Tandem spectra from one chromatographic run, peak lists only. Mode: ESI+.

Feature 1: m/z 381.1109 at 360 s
peaks <- data.frame(m_z = c(95.085, 109.108, 219.166, 247.215, 253.005, 261.217, 301.257, 365.223, 379.292, 381.110),
  relInt = c(100, 122, 109, 144, 100, 106, 165, 100, 115, 999))

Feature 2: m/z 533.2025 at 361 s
peaks <- data.frame(m_z = c(105.033, 163.075, 215.023, 301.109, 362.128, 363.131, 399.111, 503.139, 504.140, 521.148),
  relInt = c(94, 149, 42, 39, 999, 116, 77, 122, 50, 62))

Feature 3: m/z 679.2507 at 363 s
peaks <- data.frame(m_z = c(89.059, 177.113, 335.220, 337.104, 338.107, 365.136, 366.140, 367.139),
  relInt = c(25, 26, 24, 256, 58, 999, 199, 24))

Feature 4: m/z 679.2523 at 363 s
peaks <- data.frame(m_z = c(133.086, 337.104, 337.202, 338.110, 365.135, 366.139, 367.141),
  relInt = c(21, 358, 23, 48, 999, 237, 46))

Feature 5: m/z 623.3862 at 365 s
peaks <- data.frame(m_z = c(89.061, 133.085, 144.076, 177.113, 188.102, 291.232, 321.240, 322.240, 618.047, 621.402),
  relInt = c(387, 999, 367, 527, 314, 306, 658, 693, 338, 322))

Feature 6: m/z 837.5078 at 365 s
peaks <- data.frame(m_z = c(89.060, 133.085, 177.115, 247.205, 291.230, 495.253, 794.449, 835.025, 835.525, 837.504),
  relInt = c(52, 69, 31, 54, 36, 33, 35, 412, 289, 999))

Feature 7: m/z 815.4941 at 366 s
peaks <- data.frame(m_z = c(89.059, 133.086, 177.114, 221.141, 247.204, 291.231, 365.134, 813.014, 813.516, 815.490),
  relInt = c(87, 152, 72, 36, 48, 46, 38, 529, 438, 999))

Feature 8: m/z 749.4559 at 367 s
peaks <- data.frame(m_z = c(89.059, 133.084, 177.112, 221.140, 247.207, 291.233, 738.968, 746.972, 747.473, 749.450),
  relInt = c(80, 99, 70, 46, 45, 43, 41, 489, 410, 999))

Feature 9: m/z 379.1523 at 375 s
peaks <- data.frame(m_z = c(261.105, 273.253, 319.224, 338.203, 363.262, 363.312, 364.314, 375.242, 377.258, 379.153),
  relInt = c(36, 26, 49, 28, 40, 113, 39, 29, 29, 999))

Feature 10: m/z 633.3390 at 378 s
peaks <- data.frame(m_z = c(319.222, 335.202, 337.104, 338.108, 339.109, 353.201, 371.212, 629.904, 630.398, 631.427),
  relInt = c(52, 24, 999, 222, 26, 29, 52, 32, 23, 63))

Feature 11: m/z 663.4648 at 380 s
peaks <- data.frame(m_z = c(184.073, 185.077, 337.104, 365.139, 661.399, 661.444, 663.465),
  relInt = c(999, 31, 23, 108, 50, 107, 678))

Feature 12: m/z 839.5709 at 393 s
peaks <- data.frame(m_z = c(89.060, 133.087, 835.616, 836.620, 837.548, 837.629, 839.572),
  relInt = c(7, 10, 38, 18, 5, 9, 999))

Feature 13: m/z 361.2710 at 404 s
peaks <- data.frame(m_z = c(105.033, 156.037, 163.077, 165.073, 195.849, 234.104, 303.213, 359.225, 359.294, 361.274),
  relInt = c(36, 28, 218, 32, 38, 32, 32, 45, 43, 999))

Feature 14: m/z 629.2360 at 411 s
peaks <- data.frame(m_z = c(89.059, 133.087, 149.054, 261.110, 337.107, 338.109, 409.125, 507.201, 611.475, 629.237),
  relInt = c(83, 46, 39, 182, 51, 100, 184, 72, 52, 999))

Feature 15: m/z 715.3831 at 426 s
peaks <- data.frame(m_z = c(337.068, 337.105, 338.069, 338.108, 339.111, 401.267, 402.277, 615.420, 713.436),
  relInt = c(62, 999, 23, 224, 23, 115, 30, 22, 27))

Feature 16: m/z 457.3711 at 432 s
peaks <- data.frame(m_z = c(175.147, 187.148, 193.160, 421.347, 422.350, 437.340, 439.354, 440.362, 455.351, 457.365),
  relInt = c(136, 81, 91, 612, 174, 144, 546, 166, 999, 766))

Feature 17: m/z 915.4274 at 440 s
peaks <- data.frame(m_z = c(259.033, 315.097, 443.186, 499.240, 527.241, 545.243, 601.312, 602.314, 603.324, 789.993),
  relInt = c(66, 112, 42, 51, 42, 48, 999, 249, 76, 67))

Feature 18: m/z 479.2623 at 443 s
peaks <- data.frame(m_z = c(206.095, 217.042, 367.143, 410.231, 423.203, 425.339, 477.275, 477.337, 477.380, 479.264),
  relInt = c(46, 63, 51, 50, 117, 56, 61, 56, 118, 999))

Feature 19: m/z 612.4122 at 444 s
peaks <- data.frame(m_z = c(117.090, 180.989, 186.123, 393.352, 466.310, 601.927, 602.419, 609.443, 610.457, 612.416),
  relInt = c(98, 73, 93, 84, 66, 61, 71, 86, 71, 999))

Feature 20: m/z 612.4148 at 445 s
peaks <- data.frame(m_z = c(117.089, 149.056, 180.990, 186.125, 315.095, 411.359, 609.409, 609.472, 610.433, 612.416),
  relInt = c(53, 51, 50, 104, 78, 50, 82, 62, 59, 999))

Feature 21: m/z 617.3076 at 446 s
peaks <- data.frame(m_z = c(179.070, 269.136, 315.097, 331.090, 561.244, 613.919, 614.404, 614.436, 615.448, 617.306),
  relInt = c(116, 90, 67, 66, 68, 105, 77, 79, 251, 999))

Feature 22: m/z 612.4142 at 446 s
peaks <- data.frame(m_z = c(167.065, 186.127, 269.136, 521.250, 595.336, 609.420, 609.842, 609.942, 610.443, 612.416),
  relInt = c(55, 40, 52, 47, 63, 75, 53, 45, 63, 999))

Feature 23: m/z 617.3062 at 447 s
peaks <- data.frame(m_z = c(157.087, 259.031, 269.141, 315.095, 389.165, 613.915, 614.426, 615.406, 615.450, 617.307),
  relInt = c(51, 111, 81, 190, 72, 86, 113, 105, 230, 999))

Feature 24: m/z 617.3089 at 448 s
peaks <- data.frame(m_z = c(315.091, 317.170, 331.094, 389.167, 427.353, 487.177, 561.240, 614.437, 615.437, 617.308),
  relInt = c(179, 38, 64, 103, 39, 61, 42, 80, 278, 999))

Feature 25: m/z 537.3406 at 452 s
peaks <- data.frame(m_z = c(284.281, 338.214, 355.075, 371.104, 371.235, 393.220, 495.348, 535.355, 535.392, 537.342),
  relInt = c(109, 99, 116, 170, 132, 162, 122, 203, 164, 999))

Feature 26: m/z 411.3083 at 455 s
peaks <- data.frame(m_z = c(119.088, 131.089, 158.989, 170.113, 268.175, 274.264, 299.281, 304.268, 409.294, 411.309),
  relInt = c(82, 61, 61, 48, 51, 76, 48, 87, 64, 999))

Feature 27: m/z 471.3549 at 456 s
peaks <- data.frame(m_z = c(121.098, 168.110, 175.150, 185.137, 253.191, 307.186, 425.341, 453.336, 469.294, 469.334),
  relInt = c(348, 454, 348, 348, 371, 363, 704, 999, 530, 712))

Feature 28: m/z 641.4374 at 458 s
peaks <- data.frame(m_z = c(117.087, 137.130, 215.145, 233.171, 244.167, 317.178, 325.194, 638.420, 639.465, 641.434),
  relInt = c(57, 46, 81, 49, 48, 47, 57, 48, 90, 999))

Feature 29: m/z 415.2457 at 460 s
peaks <- data.frame(m_z = c(97.067, 149.060, 153.053, 159.110, 259.111, 277.248, 335.261, 382.341, 413.332, 415.244),
  relInt = c(132, 46, 44, 38, 38, 48, 45, 48, 93, 999))

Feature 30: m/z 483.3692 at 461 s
peaks <- data.frame(m_z = c(81.069, 83.082, 95.083, 97.099, 125.095, 227.126, 466.380, 480.328, 481.354, 483.368),
  relInt = c(61, 72, 78, 84, 101, 81, 74, 92, 999, 779))

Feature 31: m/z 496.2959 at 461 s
peaks <- data.frame(m_z = c(101.059, 133.100, 195.135, 243.121, 313.274, 481.354, 494.342, 494.520, 494.565, 496.295),
  relInt = c(49, 58, 42, 86, 91, 75, 90, 41, 762, 999))

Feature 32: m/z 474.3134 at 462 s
peaks <- data.frame(m_z = c(195.101, 250.061, 306.125, 313.272, 362.185, 418.247, 419.255, 455.375, 456.379, 474.312),
  relInt = c(458, 247, 304, 525, 335, 445, 324, 394, 258, 999))

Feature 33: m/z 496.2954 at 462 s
peaks <- data.frame(m_z = c(87.046, 175.148, 227.128, 245.137, 295.225, 313.282, 494.342, 494.386, 494.566, 496.299),
  relInt = c(88, 77, 131, 85, 85, 78, 84, 81, 999, 315))

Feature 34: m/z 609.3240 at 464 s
peaks <- data.frame(m_z = c(235.083, 276.286, 295.228, 429.392, 553.270, 571.424, 602.862, 606.410, 607.419, 609.323),
  relInt = c(120, 102, 150, 102, 135, 147, 105, 351, 414, 999))

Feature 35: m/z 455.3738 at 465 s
peaks <- data.frame(m_z = c(95.085, 107.087, 109.104, 187.152, 191.182, 435.343, 452.302, 453.273, 453.341, 455.373),
  relInt = c(110, 110, 99, 91, 77, 72, 68, 79, 126, 999))

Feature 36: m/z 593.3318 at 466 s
peaks <- data.frame(m_z = c(310.308, 381.270, 537.263, 538.272, 557.441, 575.474, 590.402, 591.323, 591.417, 593.331),
  relInt = c(63, 57, 195, 51, 48, 57, 67, 51, 162, 999))

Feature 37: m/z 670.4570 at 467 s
peaks <- data.frame(m_z = c(215.145, 325.200, 667.378, 667.449, 667.515, 667.979, 668.437, 668.484, 668.523, 670.459),
  relInt = c(128, 107, 102, 75, 263, 123, 73, 174, 129, 999))

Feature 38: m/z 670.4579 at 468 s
peaks <- data.frame(m_z = c(117.089, 175.131, 659.463, 662.356, 667.465, 667.517, 667.977, 668.479, 668.502, 670.457),
  relInt = c(106, 79, 49, 68, 111, 118, 134, 62, 75, 999))

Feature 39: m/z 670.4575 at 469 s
peaks <- data.frame(m_z = c(117.093, 175.133, 215.144, 233.175, 273.189, 302.212, 667.518, 667.979, 668.479, 670.458),
  relInt = c(51, 101, 35, 38, 35, 60, 89, 190, 52, 999))

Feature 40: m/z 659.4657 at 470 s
peaks <- data.frame(m_z = c(99.082, 117.091, 157.113, 175.133, 186.123, 215.145, 233.176, 244.166, 657.480, 659.456),
  relInt = c(251, 999, 178, 224, 578, 289, 243, 321, 190, 218))

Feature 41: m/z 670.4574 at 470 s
peaks <- data.frame(m_z = c(117.092, 175.134, 186.122, 215.145, 660.469, 667.445, 667.488, 667.983, 668.487, 670.455),
  relInt = c(81, 65, 66, 53, 55, 65, 62, 131, 102, 999))

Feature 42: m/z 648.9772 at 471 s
peaks <- data.frame(m_z = c(108.088, 115.078, 117.090, 175.133, 204.155, 233.174, 337.103, 338.108, 646.483, 647.421),
  relInt = c(60, 63, 116, 140, 120, 124, 999, 223, 73, 103))

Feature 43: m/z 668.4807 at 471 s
peaks <- data.frame(m_z = c(117.093, 175.135, 215.148, 233.173, 505.325, 659.969, 665.416, 666.424, 666.473, 668.483),
  relInt = c(606, 579, 673, 383, 373, 409, 999, 518, 414, 590))

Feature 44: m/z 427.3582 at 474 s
peaks <- data.frame(m_z = c(123.118, 135.118, 150.136, 173.095, 181.984, 205.198, 209.153, 425.335, 425.380, 427.360),
  relInt = c(123, 146, 125, 130, 123, 262, 123, 195, 161, 999))

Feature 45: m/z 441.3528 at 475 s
peaks <- data.frame(m_z = c(133.104, 206.121, 285.176, 423.333, 425.342, 426.349, 439.323, 439.362, 439.512, 441.357),
  relInt = c(37, 25, 27, 79, 150, 28, 34, 35, 27, 999))

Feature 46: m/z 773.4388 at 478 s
peaks <- data.frame(m_z = c(337.108, 338.113, 459.323, 460.326, 461.333, 769.564, 770.554, 771.487, 771.561),
  relInt = c(165, 58, 999, 360, 53, 33, 31, 24, 24))

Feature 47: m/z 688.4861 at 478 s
peaks <- data.frame(m_z = c(81.032, 117.091, 151.004, 175.133, 197.009, 215.144, 244.167, 479.266, 497.272, 685.478),
  relInt = c(228, 999, 251, 415, 387, 234, 496, 381, 241, 340))

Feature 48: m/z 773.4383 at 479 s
peaks <- data.frame(m_z = c(117.097, 337.099, 338.109, 459.324, 460.329, 461.328, 771.474),
  relInt = c(21, 230, 71, 999, 264, 47, 25))

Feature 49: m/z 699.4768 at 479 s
peaks <- data.frame(m_z = c(117.094, 175.133, 186.126, 389.250, 459.320, 460.329, 679.468, 696.995, 697.502, 699.477),
  relInt = c(53, 66, 53, 61, 109, 66, 66, 163, 128, 999))

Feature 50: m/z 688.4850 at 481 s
peaks <- data.frame(m_z = c(117.090, 157.103, 175.133, 186.124, 215.145, 233.175, 244.172, 291.213, 331.224, 447.291),
  relInt = c(999, 398, 386, 570, 739, 659, 332, 338, 346, 355))

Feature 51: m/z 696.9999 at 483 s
peaks <- data.frame(m_z = c(117.089, 175.135, 215.141, 244.166, 311.296, 331.233, 447.290, 563.373, 694.460, 697.006),
  relInt = c(593, 463, 553, 784, 610, 451, 463, 547, 485, 999))

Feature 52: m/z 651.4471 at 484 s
peaks <- data.frame(m_z = c(99.077, 101.060, 139.110, 311.296, 337.107, 338.113, 631.483, 649.453, 649.517, 651.450),
  relInt = c(56, 74, 55, 69, 999, 139, 80, 134, 64, 169))

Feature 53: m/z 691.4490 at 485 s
peaks <- data.frame(m_z = c(115.075, 117.090, 157.103, 186.123, 244.165, 273.180, 437.208, 621.417, 689.447, 691.443),
  relInt = c(410, 510, 241, 251, 261, 246, 207, 212, 377, 999))

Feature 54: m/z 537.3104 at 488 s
peaks <- data.frame(m_z = c(111.117, 143.111, 166.099, 282.280, 283.280, 471.802, 534.378, 535.358, 535.393, 537.310),
  relInt = c(48, 40, 46, 91, 42, 38, 90, 83, 143, 999))

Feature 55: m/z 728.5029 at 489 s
peaks <- data.frame(m_z = c(117.091, 724.602, 725.400, 725.503, 725.559, 725.594, 725.827, 726.027, 726.518, 728.499),
  relInt = c(114, 140, 70, 119, 89, 155, 103, 192, 184, 999))

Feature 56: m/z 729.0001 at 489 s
peaks <- data.frame(m_z = c(117.089, 137.107, 175.131, 215.145, 244.172, 725.505, 726.019, 726.527, 727.013, 729.000),
  relInt = c(181, 83, 69, 101, 72, 70, 146, 209, 83, 999))

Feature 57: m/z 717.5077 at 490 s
peaks <- data.frame(m_z = c(81.030, 117.091, 175.134, 186.123, 215.146, 233.175, 337.106, 715.439, 715.475, 715.516),
  relInt = c(394, 999, 719, 564, 328, 483, 350, 347, 457, 586))

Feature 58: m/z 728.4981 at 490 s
peaks <- data.frame(m_z = c(117.090, 175.134, 215.149, 273.189, 724.608, 725.475, 725.526, 726.024, 726.521, 728.500),
  relInt = c(109, 50, 76, 61, 41, 40, 46, 268, 100, 999))

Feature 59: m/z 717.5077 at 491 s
peaks <- data.frame(m_z = c(99.079, 117.090, 157.124, 175.132, 186.124, 215.147, 233.173, 244.167, 505.335, 717.502),
  relInt = c(214, 999, 269, 698, 288, 415, 558, 253, 263, 239))

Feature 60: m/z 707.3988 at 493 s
peaks <- data.frame(m_z = c(108.084, 117.091, 137.107, 166.130, 175.133, 233.174, 291.220, 365.133, 651.338, 707.396),
  relInt = c(90, 239, 83, 73, 227, 126, 70, 172, 118, 999))

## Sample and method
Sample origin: Homo sapiens
MS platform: maXis
Preparation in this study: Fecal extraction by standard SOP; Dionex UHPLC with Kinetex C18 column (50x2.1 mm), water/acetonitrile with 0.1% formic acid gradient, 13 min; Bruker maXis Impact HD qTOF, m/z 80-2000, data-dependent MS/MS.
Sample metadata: material: feces
Dataset: Danone fermentation study
Keywords: fecal, fermentation, fermented foods
MassIVE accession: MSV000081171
